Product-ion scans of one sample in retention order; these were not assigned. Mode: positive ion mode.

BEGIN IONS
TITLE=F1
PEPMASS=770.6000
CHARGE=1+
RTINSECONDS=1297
711.5460 41
710.5710 88
709.7028 9
629.5878 17
586.6228 3
530.4016 2
506.4467 3
504.3651 8
184.0642 100
END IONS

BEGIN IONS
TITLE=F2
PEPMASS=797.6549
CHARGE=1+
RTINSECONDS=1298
780.6974 14
779.7347 4
755.5460 69
739.6146 2
738.6077 4
675.6214 8
657.5660 14
656.6008 3
505.2947 2
414.3055 4
186.0562 2
185.0711 10
184.0817 100
END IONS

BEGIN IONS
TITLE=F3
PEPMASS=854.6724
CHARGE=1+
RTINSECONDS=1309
837.6084 6
836.7441 7
822.7633 3
818.6345 5
796.6735 100
795.7294 19
794.5200 13
769.6352 8
671.5585 4
543.3285 4
520.3610 15
518.6105 3
494.3200 6
490.3817 3
END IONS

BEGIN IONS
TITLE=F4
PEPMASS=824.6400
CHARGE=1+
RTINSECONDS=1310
765.6174 22
764.6374 7
641.7134 4
186.0624 8
185.0969 24
184.0853 100
END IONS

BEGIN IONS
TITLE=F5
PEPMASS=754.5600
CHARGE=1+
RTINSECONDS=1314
736.5408 30
735.5748 5
613.5329 4
394.2669 56
393.2758 100
392.2829 69
363.2445 16
362.2537 25
361.2529 15
END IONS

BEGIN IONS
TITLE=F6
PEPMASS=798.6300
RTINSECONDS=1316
186.0881 4
185.0423 16
184.0494 100
END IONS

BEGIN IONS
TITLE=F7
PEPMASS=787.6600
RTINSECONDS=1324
769.6243 13
768.9908 2
729.6034 3
186.0511 4
185.1059 18
184.0205 100
END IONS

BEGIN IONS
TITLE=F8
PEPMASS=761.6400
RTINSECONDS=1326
743.6011 19
186.0944 14
185.0312 28
184.0197 100
END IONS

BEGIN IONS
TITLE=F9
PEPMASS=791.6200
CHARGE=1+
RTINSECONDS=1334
186.0777 19
185.0770 30
184.0733 100
124.9998 4
END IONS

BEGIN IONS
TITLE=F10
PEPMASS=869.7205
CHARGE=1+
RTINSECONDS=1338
851.8405 7
811.6511 100
810.6073 64
785.6493 6
784.7227 5
750.7103 10
687.7382 6
686.5546 14
685.6647 4
684.6357 10
554.5219 5
492.3568 4
268.1371 8
184.1665 7
END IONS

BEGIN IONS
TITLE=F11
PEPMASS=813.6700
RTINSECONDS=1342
795.7326 20
794.7116 5
186.1186 7
185.0361 23
184.0001 100
END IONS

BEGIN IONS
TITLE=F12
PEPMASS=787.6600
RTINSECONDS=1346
769.7554 15
768.8381 3
186.0895 8
185.0838 25
184.0719 100
END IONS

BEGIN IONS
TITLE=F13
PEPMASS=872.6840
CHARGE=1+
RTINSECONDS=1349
854.3019 2
842.8253 5
814.5714 48
813.5576 100
812.6087 3
790.6695 5
689.6074 6
687.7523 3
550.2890 4
184.0062 19
END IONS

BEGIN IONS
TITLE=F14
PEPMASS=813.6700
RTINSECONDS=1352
795.7534 20
794.6309 4
755.4984 12
754.5422 3
753.5802 3
689.6649 4
186.0493 6
185.0306 19
184.0335 100
END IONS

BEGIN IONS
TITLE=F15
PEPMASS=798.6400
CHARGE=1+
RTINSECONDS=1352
739.4943 9
738.5508 6
657.5479 86
656.5554 15
655.5061 5
510.4446 2
184.0064 100
END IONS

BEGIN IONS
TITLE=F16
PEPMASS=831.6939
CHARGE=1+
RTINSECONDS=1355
813.7524 9
184.0881 100
END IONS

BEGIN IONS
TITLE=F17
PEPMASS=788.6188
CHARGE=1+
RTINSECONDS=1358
746.5151 10
745.4918 9
665.5988 15
664.6033 13
185.0004 12
184.0197 100
END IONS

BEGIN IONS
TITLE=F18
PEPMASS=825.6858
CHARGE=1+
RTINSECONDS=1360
807.8043 16
796.5049 3
795.4777 2
766.5705 19
765.6122 7
642.6489 3
185.0481 5
184.0340 100
END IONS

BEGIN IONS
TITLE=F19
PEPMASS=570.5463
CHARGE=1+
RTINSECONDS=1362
496.4271 11
328.2869 20
327.2807 3
299.1982 44
272.2521 100
271.2492 10
254.2079 25
225.1595 54
207.1234 5
151.0813 4
149.1315 6
137.0664 5
135.0564 9
123.0544 6
END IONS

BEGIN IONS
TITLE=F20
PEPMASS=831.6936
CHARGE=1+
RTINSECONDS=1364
813.5972 47
773.6351 2
772.5200 4
575.4442 3
447.2934 4
446.3912 4
183.9996 100
END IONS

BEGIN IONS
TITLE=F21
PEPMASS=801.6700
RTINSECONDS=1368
801.6584 3
783.7912 20
782.8025 4
759.5812 54
679.6387 6
661.5406 7
509.4009 5
414.3214 9
186.0523 6
185.0224 21
184.0414 100
END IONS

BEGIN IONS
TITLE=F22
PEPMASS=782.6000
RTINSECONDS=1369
764.6014 24
763.6027 6
723.5325 7
722.4453 5
641.5988 9
394.2581 50
393.2686 100
392.2682 74
391.3059 25
390.2983 39
389.2770 23
295.2768 2
294.2816 3
184.0549 2
END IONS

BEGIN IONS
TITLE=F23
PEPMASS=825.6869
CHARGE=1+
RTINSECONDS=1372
807.6690 21
766.5599 14
765.5927 3
184.9262 4
184.0234 100
END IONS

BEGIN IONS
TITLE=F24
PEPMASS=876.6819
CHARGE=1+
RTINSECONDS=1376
817.6946 11
794.7131 5
693.7689 4
562.3519 3
185.0589 4
184.0562 100
END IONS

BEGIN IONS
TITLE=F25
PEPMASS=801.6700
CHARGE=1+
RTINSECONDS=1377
783.6853 17
782.6611 7
186.0372 6
185.0299 19
184.0501 100
END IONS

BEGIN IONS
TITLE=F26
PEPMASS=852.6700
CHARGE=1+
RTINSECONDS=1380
793.6262 13
792.6389 5
669.7172 3
186.0644 8
185.0623 23
184.0599 100
END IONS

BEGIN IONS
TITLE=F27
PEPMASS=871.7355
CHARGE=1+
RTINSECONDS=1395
871.7440 28
855.8824 2
841.9266 11
813.6825 100
812.5746 25
787.6860 66
786.9287 9
688.4952 45
687.7569 13
672.6564 11
573.5441 5
269.0233 13
268.0976 51
250.1784 5
END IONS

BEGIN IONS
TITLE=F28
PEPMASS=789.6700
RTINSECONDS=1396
771.7411 17
770.6813 6
186.1028 7
185.0878 24
184.0861 100
END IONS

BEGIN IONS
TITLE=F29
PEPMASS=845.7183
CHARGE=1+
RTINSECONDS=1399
836.9208 36
836.0562 69
827.7238 86
815.9891 34
787.7585 30
761.6768 47
760.5228 20
631.5854 37
630.4983 23
531.3155 45
501.9084 16
269.1360 19
268.1736 63
184.0694 100
END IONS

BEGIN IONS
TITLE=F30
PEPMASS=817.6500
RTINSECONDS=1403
799.6915 9
186.1474 11
185.0570 23
184.0388 100
END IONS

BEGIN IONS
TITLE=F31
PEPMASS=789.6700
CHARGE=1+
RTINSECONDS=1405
771.6926 16
770.7109 4
186.0471 8
185.0304 25
184.0362 100
END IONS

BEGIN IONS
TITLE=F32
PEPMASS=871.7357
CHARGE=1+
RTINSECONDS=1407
829.0579 8
495.3169 7
352.7635 8
322.7088 6
297.2470 7
186.0793 14
185.0770 14
184.0730 100
110.0155 6
102.0912 8
100.0610 6
END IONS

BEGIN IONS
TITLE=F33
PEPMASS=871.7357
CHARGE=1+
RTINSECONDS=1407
871.7467 76
853.7408 12
839.6619 11
814.3044 8
813.6775 100
812.8311 72
800.7237 13
795.7572 14
787.7556 25
689.4249 7
688.6636 32
686.6969 19
269.1262 8
184.1235 13
END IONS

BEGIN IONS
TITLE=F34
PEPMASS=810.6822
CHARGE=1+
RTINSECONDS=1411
751.5800 47
750.5764 12
627.5883 100
626.5841 41
605.6047 3
264.2688 10
184.0732 59
146.9817 18
END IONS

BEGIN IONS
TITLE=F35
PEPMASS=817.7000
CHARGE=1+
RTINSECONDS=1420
799.6547 14
774.5825 4
185.9994 14
185.0298 30
184.0032 100
END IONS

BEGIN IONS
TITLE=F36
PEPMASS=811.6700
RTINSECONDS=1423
811.6667 24
752.5930 100
751.5798 10
628.5996 64
627.5891 9
606.6174 3
184.0733 45
146.9819 12
END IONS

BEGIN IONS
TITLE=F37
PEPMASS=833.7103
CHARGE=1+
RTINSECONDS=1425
815.7139 9
804.2233 10
774.5280 18
650.6974 2
449.3953 4
448.3459 5
184.0181 100
END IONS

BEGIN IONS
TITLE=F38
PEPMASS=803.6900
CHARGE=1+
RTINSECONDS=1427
785.7806 15
784.7379 14
186.0628 6
185.0657 23
184.0758 100
END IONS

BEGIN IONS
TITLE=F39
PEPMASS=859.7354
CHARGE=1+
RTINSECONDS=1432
841.7987 42
830.8127 7
829.8256 24
816.9016 9
816.2229 5
801.7941 5
800.7053 20
621.2581 5
521.3541 5
475.3307 100
474.3502 70
386.2985 13
385.2167 21
184.0858 35
END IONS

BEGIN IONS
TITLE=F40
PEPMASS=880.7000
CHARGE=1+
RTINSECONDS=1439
821.6426 2
593.5429 4
186.1067 5
185.0046 24
184.0137 100
END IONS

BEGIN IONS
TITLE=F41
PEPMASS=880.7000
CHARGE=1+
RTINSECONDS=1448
821.6672 14
820.6684 14
697.7394 3
696.6755 3
594.4805 2
186.0677 5
185.0109 24
184.0379 100
END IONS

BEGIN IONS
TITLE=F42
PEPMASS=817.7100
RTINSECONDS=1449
799.6844 30
759.6357 3
758.7634 2
693.6298 69
692.8297 5
671.6030 30
186.1005 10
185.0266 30
183.9953 100
END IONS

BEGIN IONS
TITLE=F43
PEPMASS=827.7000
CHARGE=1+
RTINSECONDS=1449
809.6636 25
798.4090 3
768.5604 52
767.6001 6
184.9410 2
183.9994 100
END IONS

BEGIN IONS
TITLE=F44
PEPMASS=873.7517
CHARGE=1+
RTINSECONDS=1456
638.2786 5
561.2227 4
511.5655 5
504.7769 6
478.9780 5
365.8648 5
321.9490 5
268.1309 10
186.0764 9
185.8876 4
185.0769 12
184.0732 100
147.8887 5
125.0003 5
END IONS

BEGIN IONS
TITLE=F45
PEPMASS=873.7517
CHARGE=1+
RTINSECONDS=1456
856.7281 8
855.8282 30
843.8145 5
838.6362 5
815.5594 100
814.6193 14
802.6973 7
789.7028 22
594.8073 4
489.4850 4
269.1789 5
268.1202 19
250.0034 6
184.2265 11
END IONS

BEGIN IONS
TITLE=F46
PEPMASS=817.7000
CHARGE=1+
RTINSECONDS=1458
799.6857 27
186.0386 9
185.0372 30
184.0532 100
END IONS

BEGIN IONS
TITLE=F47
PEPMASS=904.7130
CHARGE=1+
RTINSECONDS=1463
887.7252 2
874.6644 2
846.7374 4
845.6230 90
844.6702 100
843.9475 11
838.0352 2
721.6972 4
720.8232 4
698.7418 2
618.5659 2
592.5591 7
184.0195 83
END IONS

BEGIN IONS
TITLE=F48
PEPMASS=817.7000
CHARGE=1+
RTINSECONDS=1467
799.6672 27
186.0379 11
185.0253 27
184.0509 100
END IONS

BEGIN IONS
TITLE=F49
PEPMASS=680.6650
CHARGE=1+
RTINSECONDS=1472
663.4624 4
662.7690 100
645.6518 5
644.7021 11
624.3975 8
622.5761 68
604.7937 32
604.1037 5
580.0290 4
566.3595 4
543.5252 4
440.4482 4
424.3387 7
422.3927 6
END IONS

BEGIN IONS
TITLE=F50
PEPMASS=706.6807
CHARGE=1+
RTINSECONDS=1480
706.6790 100
689.6611 9
688.7353 36
648.6135 40
646.7271 3
630.6298 28
609.7215 4
587.6409 6
581.5223 15
580.3852 52
579.2985 14
454.3461 5
436.4055 12
337.3545 3
END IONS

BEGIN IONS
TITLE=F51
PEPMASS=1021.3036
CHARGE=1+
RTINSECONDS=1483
1003.9570 18
1003.1664 13
962.7863 18
961.7852 22
939.7778 12
936.7178 100
903.7372 9
853.8220 9
851.7369 86
839.8538 30
838.8501 17
837.8646 12
672.6785 11
576.6505 8
END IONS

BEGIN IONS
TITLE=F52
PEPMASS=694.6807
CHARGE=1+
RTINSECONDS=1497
694.6876 93
677.6470 14
676.6869 100
658.6511 10
649.6189 5
636.6719 84
634.8765 6
618.6940 49
612.3459 8
609.4654 8
436.4657 6
395.3554 6
311.3261 14
309.2764 9
END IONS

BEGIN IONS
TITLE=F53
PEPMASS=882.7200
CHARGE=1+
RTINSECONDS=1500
864.7682 3
824.8115 3
823.6420 9
822.6776 5
599.5286 2
186.0187 3
184.9878 11
183.9958 100
END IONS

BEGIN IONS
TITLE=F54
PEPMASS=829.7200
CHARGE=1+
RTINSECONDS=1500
811.6945 25
770.6718 4
769.7366 3
565.3858 3
563.4657 3
184.8049 2
184.0407 100
END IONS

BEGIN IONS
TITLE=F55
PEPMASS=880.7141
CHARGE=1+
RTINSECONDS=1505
880.7188 45
821.6888 70
820.6811 72
819.6978 8
718.7739 10
700.7687 5
697.7813 3
594.5999 5
466.4854 2
452.4393 3
184.0272 100
END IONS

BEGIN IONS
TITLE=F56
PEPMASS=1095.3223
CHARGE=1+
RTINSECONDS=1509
1078.0553 19
1077.2651 17
1036.8600 13
1035.8517 13
1034.8226 16
1013.8063 27
814.6679 47
813.6591 62
787.6943 25
786.6147 32
785.6298 100
430.2411 24
428.2363 13
402.2867 28
END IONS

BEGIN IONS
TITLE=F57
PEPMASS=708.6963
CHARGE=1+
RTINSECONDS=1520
691.5161 3
690.7457 7
680.9679 2
673.5563 3
651.6183 6
650.7650 100
650.0798 18
632.6432 64
457.2908 2
414.4286 2
411.3677 8
END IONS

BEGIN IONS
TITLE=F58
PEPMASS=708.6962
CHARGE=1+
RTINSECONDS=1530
691.5513 40
690.5701 68
673.7062 14
650.6835 34
648.5037 18
632.7984 13
624.0386 13
452.4892 21
439.4551 19
438.3777 100
427.2897 11
414.3406 11
413.4384 39
341.2954 20
END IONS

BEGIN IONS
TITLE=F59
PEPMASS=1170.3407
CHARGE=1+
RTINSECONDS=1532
1152.9186 55
1135.1798 29
1113.6260 36
1111.9388 34
1084.0370 74
1083.1318 26
1039.0455 44
1025.8912 42
932.0770 28
913.9453 37
887.7086 33
843.1080 25
837.7249 100
835.6276 27
END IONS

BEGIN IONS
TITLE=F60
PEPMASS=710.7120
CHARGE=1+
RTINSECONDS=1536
693.6372 36
692.7254 70
652.6902 100
605.5133 29
523.5014 57
467.3583 31
465.5225 25
439.2881 21
437.3965 63
411.3410 85
409.3272 37
343.2821 24
325.1835 26
311.3076 39
END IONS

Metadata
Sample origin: Homo sapiens
Instrument: LTQ Velos ETD
Material: blood plasma
Method: LC-MS/MS lipidomics, positive mode
Clinical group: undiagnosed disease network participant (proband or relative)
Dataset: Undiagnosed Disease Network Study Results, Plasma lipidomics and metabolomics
